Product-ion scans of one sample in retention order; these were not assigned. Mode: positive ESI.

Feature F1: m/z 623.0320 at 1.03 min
* 269.9367 : 4
* 287.9464 : 5
* 289.9441 : 6
* 290.9276 : 4
* 331.9542 : 10
* 351.9606 : 6
* 353.9543 : 5
* 373.9607 : 4
* 393.9702 : 17
* 395.9671 : 4
* 413.9777 : 12
* 415.9726 : 11
* 455.9875 : 19
* 457.9822 : 6
* 475.9920 : 17
* 477.9890 : 33
* 540.0059 : 88
* 541.0071 : 12
* 558.0168 : 29
* 559.0181 : 4
* 623.0317 : 100

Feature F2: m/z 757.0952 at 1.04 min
* 136.0716 : 14
* 140.0709 : 4
* 255.0952 : 4
* 262.1141 : 3
* 527.5240 : 5
* 527.7280 : 3
* 602.0295 : 3
* 643.9374 : 5
* 644.0106 : 100
* 645.0089 : 11

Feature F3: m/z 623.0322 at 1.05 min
* 269.9387 : 4
* 287.9501 : 5
* 289.9465 : 7
* 331.9564 : 11
* 333.9528 : 5
* 351.9637 : 8
* 353.9573 : 5
* 373.9674 : 4
* 393.9749 : 21
* 395.9664 : 4
* 413.9799 : 17
* 415.9768 : 13
* 455.9913 : 20
* 457.9894 : 6
* 475.9984 : 22
* 477.9947 : 41
* 478.9868 : 4
* 540.0104 : 100
* 541.0139 : 11
* 558.0208 : 35
* 559.0242 : 4
* 623.0370 : 100

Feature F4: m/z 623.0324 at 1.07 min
* 269.9356 : 5
* 287.9442 : 4
* 289.9416 : 8
* 290.9267 : 4
* 329.9556 : 4
* 331.9520 : 12
* 351.9601 : 9
* 353.9560 : 5
* 393.9684 : 20
* 395.9641 : 4
* 413.9750 : 16
* 415.9713 : 14
* 455.9868 : 18
* 457.9816 : 6
* 475.9930 : 21
* 477.9883 : 35
* 478.9857 : 5
* 540.0052 : 99
* 541.0074 : 10
* 558.0164 : 35
* 559.0166 : 4
* 623.0330 : 100

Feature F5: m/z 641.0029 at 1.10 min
* 208.9637 : 7
* 555.1644 : 6
* 562.0126 : 8
* 582.0198 : 7
* 601.7725 : 5
* 602.0253 : 100
* 603.0231 : 18
* 604.0253 : 8
* 622.0239 : 8
* 640.9987 : 26

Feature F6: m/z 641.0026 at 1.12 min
* 116.0763 : 8
* 248.1188 : 5
* 290.9364 : 5
* 312.9907 : 5
* 374.0169 : 5
* 511.2744 : 5
* 539.9979 : 5
* 541.0146 : 5
* 562.0035 : 8
* 578.0915 : 5
* 582.0154 : 7
* 602.0250 : 100
* 603.0232 : 19
* 622.0269 : 15
* 637.9564 : 6

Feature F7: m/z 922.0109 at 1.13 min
* 137.0857 : 5
* 142.9550 : 6
* 305.1567 : 5
* 307.1760 : 5
* 582.9842 : 6
* 622.0452 : 14
* 622.8624 : 7
* 623.0379 : 5
* 635.6487 : 5
* 644.1519 : 5
* 705.9676 : 6
* 922.0200 : 100

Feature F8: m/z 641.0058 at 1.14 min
* 285.0410 : 4
* 311.0252 : 3
* 318.0697 : 4
* 371.0166 : 4
* 434.1315 : 3
* 455.9856 : 5
* 488.1308 : 4
* 518.0165 : 4
* 540.0065 : 5
* 562.0054 : 3
* 581.9791 : 4
* 582.0317 : 4
* 584.7131 : 3
* 602.0238 : 100
* 603.0294 : 7
* 604.0408 : 8
* 622.0348 : 3
* 638.9911 : 3
* 641.0099 : 16

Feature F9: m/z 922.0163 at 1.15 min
* 267.0904 : 8
* 299.1501 : 7
* 301.1392 : 6
* 329.0688 : 5
* 416.9745 : 6
* 431.5134 : 5
* 453.9738 : 6
* 473.7604 : 6
* 552.9861 : 8
* 622.0469 : 7
* 643.1252 : 5
* 644.0099 : 13
* 922.0215 : 100

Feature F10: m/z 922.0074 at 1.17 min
* 209.0899 : 5
* 260.0511 : 6
* 297.1788 : 8
* 301.1425 : 5
* 301.1897 : 5
* 322.9727 : 5
* 336.1717 : 5
* 336.9828 : 7
* 455.0195 : 6
* 483.9496 : 6
* 487.2349 : 8
* 535.9640 : 6
* 621.9969 : 6
* 622.0384 : 15
* 768.0702 : 6
* 785.0828 : 6
* 789.9262 : 6
* 922.0125 : 100

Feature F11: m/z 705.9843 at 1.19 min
* 171.1058 : 6
* 179.0264 : 7
* 244.1034 : 6
* 294.0826 : 9
* 299.0355 : 6
* 351.0857 : 8
* 379.0798 : 8
* 437.1161 : 10
* 518.0059 : 6
* 579.3890 : 8
* 582.0089 : 10
* 602.0229 : 50
* 603.0131 : 9
* 622.0336 : 13
* 644.0092 : 100
* 645.0266 : 14
* 660.0266 : 6
* 665.9746 : 7
* 685.9005 : 7
* 685.9778 : 18
* 686.9971 : 6
* 705.9822 : 38

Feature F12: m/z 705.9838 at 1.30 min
* 164.9336 : 7
* 179.0265 : 5
* 205.0549 : 7
* 220.0457 : 5
* 337.0758 : 5
* 355.2171 : 5
* 369.1922 : 5
* 424.9053 : 6
* 462.2548 : 5
* 538.0288 : 5
* 541.1827 : 7
* 543.2374 : 5
* 562.0038 : 5
* 573.9661 : 7
* 582.0205 : 7
* 602.0181 : 34
* 603.0143 : 6
* 628.9312 : 8
* 644.0168 : 100
* 645.0017 : 16
* 677.9885 : 7
* 685.9587 : 10

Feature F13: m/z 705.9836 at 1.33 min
* 239.0786 : 7
* 281.0630 : 6
* 338.0096 : 6
* 455.9890 : 5
* 458.9454 : 6
* 488.9308 : 7
* 531.2825 : 6
* 582.0104 : 6
* 583.0239 : 8
* 595.9219 : 5
* 602.0245 : 40
* 603.0252 : 10
* 622.0383 : 17
* 644.0191 : 100
* 645.0096 : 17
* 657.9875 : 6
* 666.0043 : 6
* 666.9837 : 8
* 685.9681 : 9
* 705.9807 : 58

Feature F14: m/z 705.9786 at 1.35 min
* 125.0998 : 5
* 147.0739 : 5
* 208.0314 : 4
* 249.0962 : 6
* 286.9405 : 5
* 351.8975 : 5
* 355.1893 : 5
* 356.1115 : 4
* 366.0399 : 5
* 525.9990 : 5
* 554.1356 : 5
* 582.0167 : 10
* 602.0232 : 47
* 603.0239 : 4
* 603.0616 : 9
* 622.0342 : 21
* 644.0129 : 100
* 645.0259 : 15
* 685.9688 : 7
* 686.9916 : 7
* 703.9788 : 7

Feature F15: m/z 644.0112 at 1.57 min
* 131.9640 : 8
* 217.0950 : 8
* 238.1490 : 6
* 248.9867 : 7
* 259.9760 : 6
* 288.9780 : 8
* 290.9849 : 6
* 333.0397 : 6
* 337.1977 : 6
* 399.0744 : 6
* 438.1451 : 6
* 455.9952 : 6
* 482.5260 : 7
* 518.0077 : 8
* 519.0104 : 10
* 538.0112 : 17
* 541.9957 : 7
* 602.0294 : 66
* 603.0308 : 16
* 637.9657 : 8
* 641.0142 : 7
* 644.0130 : 100

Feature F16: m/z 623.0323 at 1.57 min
* 269.9349 : 4
* 289.9412 : 6
* 290.9281 : 4
* 331.9513 : 11
* 351.9597 : 7
* 353.9548 : 4
* 373.9640 : 4
* 393.9695 : 18
* 395.9655 : 4
* 413.9772 : 11
* 415.9716 : 13
* 455.9854 : 19
* 457.9865 : 6
* 475.9929 : 23
* 477.9881 : 35
* 540.0054 : 95
* 541.0065 : 11
* 558.0153 : 33
* 559.0201 : 4
* 623.0311 : 100

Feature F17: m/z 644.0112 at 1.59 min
* 125.9821 : 6
* 145.9996 : 7
* 289.9502 : 5
* 308.9410 : 6
* 395.9629 : 10
* 435.9782 : 7
* 455.9879 : 9
* 489.2235 : 5
* 518.0016 : 10
* 521.9992 : 6
* 538.0128 : 7
* 561.9695 : 5
* 566.0778 : 5
* 582.0103 : 9
* 582.0424 : 8
* 583.0308 : 10
* 597.6670 : 6
* 602.0190 : 100
* 603.0168 : 5
* 637.9689 : 9
* 639.9219 : 7
* 644.0139 : 79

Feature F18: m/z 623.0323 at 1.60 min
* 289.9437 : 5
* 291.9377 : 4
* 331.9546 : 10
* 351.9585 : 7
* 353.9584 : 4
* 393.9709 : 21
* 395.9701 : 4
* 413.9771 : 13
* 415.9728 : 12
* 455.9877 : 16
* 457.9846 : 7
* 475.9943 : 20
* 477.9890 : 35
* 478.9900 : 4
* 540.0060 : 97
* 541.0092 : 12
* 558.0163 : 30
* 623.0328 : 100

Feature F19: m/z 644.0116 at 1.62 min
* 248.9628 : 5
* 280.9798 : 6
* 309.9646 : 5
* 333.9424 : 6
* 371.9645 : 8
* 373.9628 : 6
* 393.9705 : 8
* 435.9646 : 6
* 455.9835 : 7
* 457.9995 : 9
* 470.0650 : 6
* 518.0139 : 9
* 521.9969 : 7
* 562.0024 : 14
* 582.0128 : 13
* 583.0173 : 7
* 601.9001 : 7
* 602.0229 : 76
* 603.0223 : 20
* 639.9685 : 13
* 640.0222 : 6
* 644.0095 : 100

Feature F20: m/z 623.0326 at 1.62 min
* 125.9920 : 4
* 287.9445 : 4
* 289.9367 : 5
* 290.9248 : 4
* 331.9472 : 9
* 333.9408 : 4
* 351.9561 : 9
* 353.9499 : 4
* 393.9637 : 20
* 395.9613 : 4
* 413.9698 : 14
* 415.9644 : 14
* 455.9799 : 20
* 457.9762 : 7
* 475.9854 : 20
* 477.9825 : 34
* 478.9768 : 4
* 539.9978 : 97
* 541.0032 : 10
* 558.0081 : 31
* 623.0243 : 100

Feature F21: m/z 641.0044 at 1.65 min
* 327.1048 : 4
* 455.7022 : 4
* 455.9934 : 5
* 478.0002 : 5
* 502.9725 : 4
* 520.0021 : 5
* 523.1502 : 4
* 523.2687 : 4
* 525.0594 : 4
* 559.0057 : 4
* 582.0223 : 15
* 601.9644 : 5
* 602.0271 : 100
* 603.0314 : 24
* 619.9755 : 6
* 631.0158 : 4

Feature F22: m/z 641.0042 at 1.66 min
* 204.9799 : 4
* 268.0192 : 7
* 310.9905 : 6
* 318.9998 : 5
* 323.0414 : 4
* 391.9765 : 6
* 400.1831 : 4
* 451.1168 : 5
* 453.9759 : 5
* 457.9805 : 6
* 516.1196 : 4
* 518.0284 : 4
* 519.0464 : 4
* 538.0038 : 7
* 540.0126 : 12
* 542.0251 : 5
* 581.9976 : 8
* 597.8297 : 6
* 602.0240 : 100
* 602.9628 : 4
* 603.0338 : 9
* 641.0098 : 24

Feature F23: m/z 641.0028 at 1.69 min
* 183.0569 : 4
* 197.0426 : 5
* 208.0924 : 4
* 270.0107 : 4
* 286.9278 : 4
* 291.1599 : 4
* 338.2101 : 5
* 434.9689 : 4
* 441.1451 : 4
* 456.0090 : 4
* 480.9995 : 4
* 508.2283 : 4
* 540.0033 : 7
* 541.0285 : 4
* 542.0078 : 5
* 560.0209 : 4
* 582.0082 : 6
* 602.0222 : 100
* 602.9554 : 8
* 603.0244 : 22
* 622.0292 : 4
* 641.0116 : 10

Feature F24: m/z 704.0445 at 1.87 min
* 205.0382 : 6
* 255.0451 : 6
* 292.0452 : 4
* 301.1607 : 5
* 313.1204 : 5
* 333.9374 : 5
* 395.1871 : 5
* 540.0064 : 4
* 574.9782 : 6
* 582.0190 : 11
* 591.9859 : 6
* 602.0201 : 23
* 621.0026 : 5
* 622.0345 : 8
* 644.0104 : 100
* 645.0200 : 13
* 659.9707 : 4
* 690.4487 : 7

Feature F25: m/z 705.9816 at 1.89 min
* 371.1325 : 5
* 417.0333 : 5
* 431.9562 : 5
* 437.1004 : 6
* 477.9809 : 5
* 499.9871 : 4
* 556.6732 : 4
* 581.9938 : 5
* 601.9603 : 9
* 602.0278 : 28
* 603.0135 : 5
* 603.9874 : 6
* 622.0253 : 13
* 623.0012 : 4
* 636.1746 : 5
* 637.9581 : 5
* 643.9975 : 100
* 645.0144 : 16
* 657.9949 : 5
* 685.9578 : 6

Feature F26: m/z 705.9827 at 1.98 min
* 144.0999 : 6
* 155.9947 : 7
* 168.0061 : 5
* 207.0497 : 5
* 361.0910 : 6
* 456.9169 : 5
* 582.0167 : 16
* 602.0259 : 51
* 603.0245 : 6
* 637.9665 : 5
* 644.0110 : 100
* 645.0085 : 21
* 685.9875 : 10
* 705.9850 : 50

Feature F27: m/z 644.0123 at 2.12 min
* 145.9979 : 7
* 188.0810 : 8
* 287.9551 : 7
* 365.9680 : 7
* 373.9744 : 15
* 393.9685 : 11
* 446.9786 : 7
* 477.9824 : 8
* 479.9524 : 8
* 522.0007 : 8
* 538.0047 : 9
* 582.0301 : 16
* 591.2639 : 7
* 599.9575 : 7
* 602.0228 : 98
* 603.0229 : 22
* 604.0229 : 8
* 622.0402 : 7
* 637.9584 : 8
* 639.9650 : 11
* 640.9773 : 9
* 644.0130 : 100

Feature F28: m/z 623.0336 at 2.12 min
* 287.9470 : 4
* 289.9422 : 7
* 290.9279 : 4
* 311.9455 : 4
* 331.9535 : 9
* 351.9572 : 9
* 353.9546 : 5
* 393.9688 : 21
* 395.9629 : 4
* 413.9751 : 14
* 415.9726 : 12
* 455.9865 : 19
* 457.9825 : 6
* 475.9920 : 21
* 477.9885 : 39
* 478.9897 : 4
* 540.0048 : 97
* 541.0069 : 12
* 558.0154 : 33
* 559.0161 : 4
* 623.0312 : 100

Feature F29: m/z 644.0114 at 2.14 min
* 207.9275 : 6
* 292.9056 : 6
* 340.1171 : 7
* 351.9685 : 9
* 352.1309 : 6
* 393.9586 : 6
* 394.9348 : 6
* 435.9775 : 7
* 475.1167 : 6
* 515.0542 : 5
* 518.0120 : 12
* 562.0049 : 6
* 582.0221 : 13
* 583.0325 : 7
* 597.9621 : 6
* 602.0208 : 100
* 603.0325 : 11
* 603.9678 : 8
* 637.9809 : 16
* 639.9618 : 9
* 641.4961 : 8
* 644.0148 : 80

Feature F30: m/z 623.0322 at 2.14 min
* 287.9464 : 4
* 289.9452 : 6
* 290.9254 : 4
* 331.9525 : 13
* 351.9586 : 7
* 353.9565 : 4
* 373.9624 : 4
* 393.9713 : 19
* 411.9814 : 4
* 413.9767 : 13
* 415.9715 : 12
* 416.9581 : 4
* 455.9883 : 18
* 457.9834 : 7
* 475.9938 : 22
* 477.9893 : 37
* 478.9880 : 5
* 540.0065 : 95
* 541.0071 : 11
* 558.0184 : 31
* 559.0181 : 4
* 623.0327 : 100

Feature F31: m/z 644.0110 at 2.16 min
* 123.9950 : 6
* 187.1159 : 4
* 266.9309 : 7
* 288.9243 : 4
* 327.9671 : 4
* 332.9359 : 5
* 351.9604 : 5
* 375.2030 : 5
* 413.9806 : 6
* 447.9219 : 4
* 517.9999 : 10
* 539.9987 : 10
* 541.0056 : 6
* 542.0073 : 10
* 572.9645 : 5
* 582.0157 : 7
* 602.0261 : 80
* 603.0187 : 16
* 617.9824 : 5
* 637.9874 : 7
* 639.9675 : 9
* 644.0112 : 100

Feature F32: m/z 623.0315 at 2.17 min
* 289.9432 : 6
* 291.9400 : 4
* 331.9535 : 10
* 333.9496 : 4
* 351.9596 : 6
* 353.9568 : 4
* 373.9636 : 4
* 393.9701 : 19
* 395.9658 : 4
* 413.9769 : 13
* 415.9728 : 13
* 455.9874 : 17
* 457.9842 : 6
* 475.9948 : 22
* 477.9897 : 36
* 478.9910 : 4
* 540.0059 : 95
* 541.0104 : 12
* 558.0170 : 30
* 559.0189 : 4
* 623.0325 : 100

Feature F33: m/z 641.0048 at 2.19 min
* 258.0545 : 4
* 329.0483 : 5
* 331.2223 : 7
* 333.2041 : 4
* 344.0447 : 4
* 393.9658 : 4
* 455.9886 : 5
* 459.0975 : 4
* 517.9995 : 5
* 539.1440 : 5
* 540.0043 : 6
* 541.0104 : 5
* 541.9809 : 4
* 561.0951 : 4
* 597.2213 : 4
* 602.0274 : 100
* 603.0258 : 35
* 604.0097 : 4
* 617.9283 : 5
* 617.9795 : 7
* 637.9866 : 5
* 639.3029 : 5

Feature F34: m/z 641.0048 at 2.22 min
* 200.9834 : 4
* 227.0836 : 5
* 279.1056 : 4
* 311.1862 : 4
* 322.1740 : 4
* 339.0183 : 4
* 364.0891 : 4
* 365.8556 : 4
* 377.0364 : 6
* 395.1009 : 4
* 398.1401 : 4
* 421.2056 : 6
* 435.9668 : 4
* 453.1019 : 7
* 454.1108 : 5
* 499.0101 : 4
* 521.7726 : 4
* 540.0052 : 6
* 602.0230 : 100
* 603.0244 : 21
* 622.0279 : 6
* 641.0143 : 10

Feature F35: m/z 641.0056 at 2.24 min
* 120.9785 : 4
* 207.0557 : 5
* 230.1154 : 4
* 303.1036 : 4
* 389.1192 : 5
* 453.5502 : 5
* 471.1948 : 5
* 490.9310 : 5
* 540.0018 : 6
* 562.0159 : 8
* 567.0524 : 5
* 582.0198 : 8
* 583.0328 : 7
* 602.0243 : 100
* 603.0352 : 6
* 603.3787 : 4

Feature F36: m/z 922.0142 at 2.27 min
* 169.0975 : 6
* 186.0313 : 5
* 260.0532 : 5
* 269.0944 : 6
* 301.0734 : 93
* 302.0748 : 22
* 302.2362 : 5
* 303.0717 : 9
* 416.9958 : 6
* 494.3685 : 6
* 548.0510 : 5
* 603.6489 : 4
* 644.0146 : 6
* 677.9556 : 5
* 728.9739 : 4
* 743.2094 : 5
* 749.6472 : 5
* 802.0511 : 4
* 922.0062 : 100

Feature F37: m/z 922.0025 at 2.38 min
* 215.1063 : 5
* 227.0333 : 5
* 243.0482 : 5
* 287.1427 : 5
* 295.1931 : 6
* 301.0719 : 100
* 302.0796 : 12
* 303.0794 : 13
* 389.1763 : 4
* 511.0611 : 4
* 514.0751 : 5
* 517.8251 : 5
* 584.5396 : 4
* 599.2791 : 4
* 622.0444 : 10
* 632.0118 : 5
* 644.0116 : 7
* 649.5604 : 5
* 716.5844 : 5
* 790.0063 : 4
* 854.6188 : 4
* 922.0121 : 88

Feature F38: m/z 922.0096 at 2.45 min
* 175.9734 : 4
* 208.0058 : 5
* 257.0532 : 4
* 301.0708 : 100
* 302.0739 : 31
* 303.0671 : 9
* 305.1386 : 5
* 327.1810 : 4
* 380.1671 : 4
* 471.1010 : 5
* 524.1917 : 4
* 547.0816 : 5
* 556.3600 : 5
* 573.1467 : 4
* 616.9664 : 6
* 622.0313 : 4
* 703.6057 : 7
* 713.8453 : 4
* 721.7367 : 5
* 837.2103 : 5
* 892.0805 : 4
* 922.0150 : 74

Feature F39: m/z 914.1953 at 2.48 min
* 152.1162 : 3
* 289.1398 : 4
* 291.1578 : 7
* 293.1725 : 100
* 294.1780 : 12
* 295.1758 : 4
* 622.0359 : 4
* 644.0106 : 22

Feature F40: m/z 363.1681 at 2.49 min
* 107.0873 : 14
* 110.0732 : 17
* 124.0393 : 14
* 128.1041 : 25
* 129.1122 : 12
* 130.0495 : 19
* 140.0734 : 23
* 146.1170 : 13
* 168.0521 : 13
* 170.1403 : 13
* 174.1019 : 13
* 176.0951 : 20
* 178.1381 : 15
* 184.0929 : 13
* 186.0759 : 15
* 193.1022 : 13
* 204.0888 : 44
* 213.0910 : 13
* 220.1007 : 27
* 231.0974 : 14
* 305.1570 : 100
* 306.1539 : 23

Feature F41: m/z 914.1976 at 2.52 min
* 291.1528 : 7
* 293.1722 : 100
* 294.1733 : 12
* 644.0073 : 12
* 645.0187 : 4

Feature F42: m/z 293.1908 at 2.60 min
* 102.0932 : 45
* 103.0965 : 4
* 123.1178 : 27
* 124.1213 : 3
* 145.0502 : 19
* 146.0537 : 3
* 162.0800 : 5
* 193.1387 : 9
* 202.1083 : 100
* 203.1108 : 9
* 228.1220 : 5

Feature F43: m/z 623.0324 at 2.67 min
* 287.9474 : 4
* 289.9432 : 7
* 290.9272 : 5
* 291.9389 : 5
* 331.9529 : 14
* 333.9484 : 4
* 351.9590 : 10
* 353.9564 : 5
* 373.9636 : 5
* 393.9692 : 24
* 395.9669 : 5
* 413.9765 : 19
* 415.9721 : 15
* 455.9855 : 20
* 457.9831 : 8
* 475.9937 : 24
* 477.9890 : 42
* 478.9872 : 5
* 540.0052 : 100
* 541.0070 : 12
* 558.0155 : 33
* 623.0319 : 96

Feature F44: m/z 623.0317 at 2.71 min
* 269.9391 : 4
* 287.9485 : 4
* 289.9425 : 7
* 290.9288 : 4
* 291.9405 : 5
* 331.9532 : 12
* 333.9488 : 4
* 351.9601 : 10
* 353.9565 : 4
* 393.9706 : 22
* 395.9658 : 5
* 413.9760 : 15
* 415.9711 : 13
* 455.9881 : 20
* 457.9823 : 6
* 475.9937 : 22
* 477.9889 : 42
* 478.9856 : 5
* 540.0058 : 100
* 541.0099 : 13
* 558.0157 : 32
* 623.0322 : 98

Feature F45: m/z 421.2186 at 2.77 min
* 98.0996 : 9
* 130.0844 : 5
* 133.0513 : 76
* 136.0779 : 12
* 144.0865 : 7
* 144.1034 : 15
* 159.0913 : 9
* 160.0935 : 5
* 161.0480 : 5
* 166.0574 : 5
* 198.1147 : 5
* 216.1189 : 6
* 220.0973 : 15
* 243.1719 : 5
* 244.1169 : 15
* 258.1336 : 8
* 262.1294 : 68
* 263.1355 : 13
* 276.1395 : 9
* 305.1599 : 12
* 363.1628 : 100
* 364.1625 : 14

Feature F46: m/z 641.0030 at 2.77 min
* 178.0891 : 8
* 190.0832 : 7
* 213.1183 : 14
* 215.1464 : 12
* 280.1669 : 7
* 285.0835 : 6
* 300.1047 : 7
* 310.9911 : 7
* 378.1089 : 8
* 467.0909 : 6
* 488.1993 : 7
* 523.2241 : 7
* 534.2861 : 7
* 540.0155 : 13
* 582.0168 : 9
* 600.3909 : 7
* 600.4222 : 8
* 602.0215 : 100
* 603.0222 : 22
* 622.0327 : 7
* 638.1626 : 9
* 639.2838 : 9

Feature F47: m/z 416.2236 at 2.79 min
* 102.0943 : 7
* 110.0719 : 4
* 123.1188 : 8
* 124.1223 : 6
* 136.0574 : 4
* 140.0703 : 4
* 144.0644 : 4
* 145.0500 : 23
* 152.0703 : 4
* 159.0652 : 26
* 163.0980 : 4
* 173.1257 : 6
* 187.1409 : 7
* 191.1214 : 5
* 202.1069 : 64
* 203.1104 : 8
* 214.0507 : 4
* 216.1232 : 100
* 217.1294 : 20
* 242.1382 : 7
* 284.1837 : 4
* 416.2298 : 11

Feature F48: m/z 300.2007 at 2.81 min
* 99.0462 : 4
* 102.0934 : 20
* 115.0396 : 5
* 116.1088 : 10
* 123.1179 : 17
* 130.0683 : 6
* 143.0918 : 7
* 143.1181 : 14
* 144.1046 : 19
* 145.0506 : 23
* 159.0656 : 24
* 162.0777 : 10
* 169.1000 : 7
* 202.1090 : 100
* 203.1102 : 8
* 216.1257 : 56
* 217.1278 : 14
* 227.1416 : 15
* 228.1269 : 7
* 245.1503 : 31
* 246.1520 : 7
* 249.0688 : 5

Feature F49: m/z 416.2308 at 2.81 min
* 102.0939 : 11
* 123.1189 : 18
* 145.0514 : 8
* 159.0657 : 30
* 159.1138 : 3
* 161.0807 : 4
* 173.1289 : 5
* 176.0892 : 5
* 201.1263 : 5
* 202.1094 : 39
* 203.1115 : 4
* 215.1406 : 4
* 216.1245 : 100
* 217.1280 : 10
* 218.1291 : 4
* 242.1131 : 4
* 242.1412 : 5
* 416.2308 : 11

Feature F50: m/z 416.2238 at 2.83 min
* 115.0411 : 7
* 123.1181 : 16
* 145.0511 : 5
* 159.0666 : 29
* 202.1094 : 21
* 216.1254 : 100
* 217.1279 : 12
* 242.1407 : 6

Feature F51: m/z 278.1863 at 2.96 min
* 95.0838 : 6
* 99.0398 : 11
* 120.0799 : 23
* 123.1133 : 27
* 140.1306 : 8
* 140.1439 : 10
* 141.0727 : 7
* 145.0472 : 22
* 159.0600 : 13
* 161.0984 : 8
* 164.0305 : 7
* 171.1248 : 12
* 179.1219 : 7
* 202.1040 : 100
* 203.1071 : 9
* 204.0420 : 7
* 216.1225 : 50
* 217.1270 : 8
* 229.1288 : 9
* 233.1270 : 10
* 239.0878 : 8
* 258.1710 : 79

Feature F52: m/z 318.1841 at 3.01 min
* 130.0661 : 21
* 130.0856 : 9
* 132.0824 : 45
* 142.0719 : 8
* 143.0825 : 9
* 144.0827 : 32
* 146.0633 : 21
* 158.0858 : 6
* 159.0932 : 100
* 160.0703 : 7
* 160.0959 : 20
* 166.0617 : 6
* 170.0611 : 28
* 182.0920 : 12
* 186.1193 : 8
* 187.0897 : 7
* 188.0725 : 54
* 189.0759 : 11
* 260.0668 : 11
* 262.0589 : 11
* 302.1624 : 8
* 316.1159 : 7

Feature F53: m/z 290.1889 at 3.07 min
* 95.0876 : 4
* 102.0934 : 13
* 120.0825 : 9
* 123.1167 : 15
* 143.0939 : 4
* 145.0521 : 25
* 193.1357 : 4
* 200.0930 : 5
* 202.1065 : 100
* 203.1107 : 5
* 204.1123 : 3
* 211.1404 : 3
* 216.1241 : 3
* 227.1392 : 5
* 245.1469 : 6
* 258.1703 : 4
* 284.1800 : 5
* 285.1375 : 3

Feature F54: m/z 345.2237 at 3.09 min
* 110.0736 : 8
* 115.0874 : 7
* 117.0750 : 4
* 144.1118 : 4
* 147.1164 : 5
* 171.0907 : 7
* 173.0804 : 7
* 181.1329 : 5
* 185.1654 : 10
* 186.1751 : 4
* 187.1433 : 7
* 201.1230 : 5
* 213.1659 : 5
* 214.0968 : 5
* 216.0804 : 5
* 220.0544 : 5
* 285.1040 : 5
* 286.1080 : 6
* 288.0982 : 9
* 306.0616 : 4
* 313.0952 : 7
* 345.2228 : 100

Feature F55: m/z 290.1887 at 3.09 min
* 102.0944 : 17
* 103.0979 : 4
* 110.0736 : 4
* 123.1185 : 29
* 145.0512 : 32
* 146.0533 : 6
* 162.0747 : 4
* 193.1374 : 5
* 202.1074 : 100
* 203.1124 : 12
* 204.1116 : 4
* 216.1255 : 4
* 228.1228 : 6
* 245.1533 : 6
* 284.1856 : 6

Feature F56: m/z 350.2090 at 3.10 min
* 99.0455 : 4
* 115.0406 : 4
* 120.0809 : 6
* 123.1189 : 16
* 124.1220 : 5
* 140.1462 : 5
* 143.0937 : 5
* 145.0543 : 16
* 156.1057 : 6
* 157.1358 : 6
* 159.0683 : 7
* 166.0896 : 5
* 192.0670 : 4
* 202.1086 : 100
* 203.1120 : 6
* 216.1262 : 35
* 227.1333 : 4
* 228.1261 : 6
* 243.1493 : 5
* 245.1511 : 8
* 324.2204 : 6
* 341.2452 : 4

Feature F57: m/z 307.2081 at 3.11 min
* 102.0927 : 7
* 115.0413 : 4
* 116.1090 : 50
* 117.1130 : 4
* 123.1190 : 28
* 124.1214 : 7
* 145.0523 : 13
* 158.1201 : 3
* 159.0679 : 20
* 198.1848 : 4
* 200.1511 : 6
* 202.1103 : 100
* 203.1117 : 8
* 206.1150 : 4
* 216.1240 : 47
* 217.1257 : 6
* 228.1319 : 7
* 242.1402 : 5
* 298.1974 : 5

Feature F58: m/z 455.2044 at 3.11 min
* 120.0830 : 3
* 130.0671 : 4
* 132.0820 : 60
* 141.1064 : 3
* 155.1253 : 4
* 178.0880 : 100
* 179.0918 : 9
* 183.1129 : 7
* 200.1423 : 15
* 202.1066 : 4
* 228.1340 : 3
* 229.1233 : 6
* 250.1111 : 5
* 278.1013 : 17
* 291.1723 : 7
* 296.1146 : 94
* 297.1163 : 13

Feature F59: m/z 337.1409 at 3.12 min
* 120.0830 : 20
* 121.0890 : 5
* 129.1053 : 6
* 132.0629 : 7
* 132.0824 : 18
* 133.0833 : 6
* 138.1067 : 5
* 143.1193 : 17
* 145.0480 : 6
* 149.0295 : 5
* 177.1008 : 6
* 178.0508 : 100
* 178.0908 : 5
* 179.0552 : 5
* 186.1229 : 4
* 192.0771 : 8
* 192.1024 : 39
* 193.1023 : 5
* 206.0430 : 5
* 222.0393 : 6
* 228.1287 : 6
* 331.2137 : 7

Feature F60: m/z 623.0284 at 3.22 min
* 269.9347 : 4
* 287.9446 : 5
* 289.9391 : 6
* 290.9249 : 4
* 291.9343 : 4
* 331.9489 : 13
* 351.9545 : 10
* 353.9513 : 4
* 373.9595 : 5
* 393.9669 : 25
* 395.9627 : 4
* 413.9713 : 16
* 415.9678 : 13
* 455.9818 : 19
* 457.9786 : 5
* 475.9889 : 24
* 477.9845 : 39
* 478.9835 : 4
* 540.0018 : 98
* 541.0032 : 12
* 558.0112 : 31
* 623.0278 : 100

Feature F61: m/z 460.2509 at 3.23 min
* 102.0929 : 100
* 103.0974 : 14
* 120.0828 : 18
* 123.1198 : 27
* 128.1072 : 22
* 145.0525 : 13
* 159.0633 : 15
* 184.1638 : 7
* 201.1248 : 15
* 207.1148 : 36
* 215.1398 : 9
* 221.0648 : 8
* 231.0838 : 9
* 235.1104 : 7
* 246.1408 : 9
* 258.0748 : 8
* 263.1381 : 7
* 314.0401 : 7
* 332.0425 : 12
* 350.0549 : 21
* 384.1807 : 7
* 460.2551 : 20

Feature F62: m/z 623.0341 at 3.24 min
* 269.9390 : 5
* 287.9483 : 5
* 289.9443 : 7
* 291.9393 : 5
* 309.9509 : 5
* 331.9545 : 11
* 333.9502 : 5
* 351.9613 : 9
* 353.9563 : 4
* 393.9714 : 21
* 395.9693 : 4
* 413.9772 : 14
* 415.9726 : 14
* 455.9887 : 21
* 457.9842 : 6
* 475.9954 : 24
* 477.9905 : 38
* 478.9893 : 4
* 540.0063 : 100
* 541.0114 : 12
* 558.0182 : 33
* 623.0323 : 95

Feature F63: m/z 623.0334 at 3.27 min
* 125.9926 : 4
* 269.9390 : 4
* 287.9491 : 4
* 289.9431 : 6
* 290.9263 : 4
* 329.9603 : 4
* 331.9539 : 11
* 351.9586 : 8
* 353.9566 : 6
* 393.9706 : 19
* 395.9646 : 5
* 413.9786 : 13
* 415.9747 : 12
* 455.9865 : 20
* 457.9852 : 5
* 475.9955 : 22
* 477.9906 : 39
* 478.9945 : 4
* 540.0073 : 99
* 541.0113 : 14
* 558.0184 : 33
* 623.0347 : 100

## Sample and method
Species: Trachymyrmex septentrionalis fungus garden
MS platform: maXis
Sample: extract: dichloromethane:methanol 2:1; material: fungus garden; method: C18 reversed phase, ESI positive, maXis Q-TOF
Data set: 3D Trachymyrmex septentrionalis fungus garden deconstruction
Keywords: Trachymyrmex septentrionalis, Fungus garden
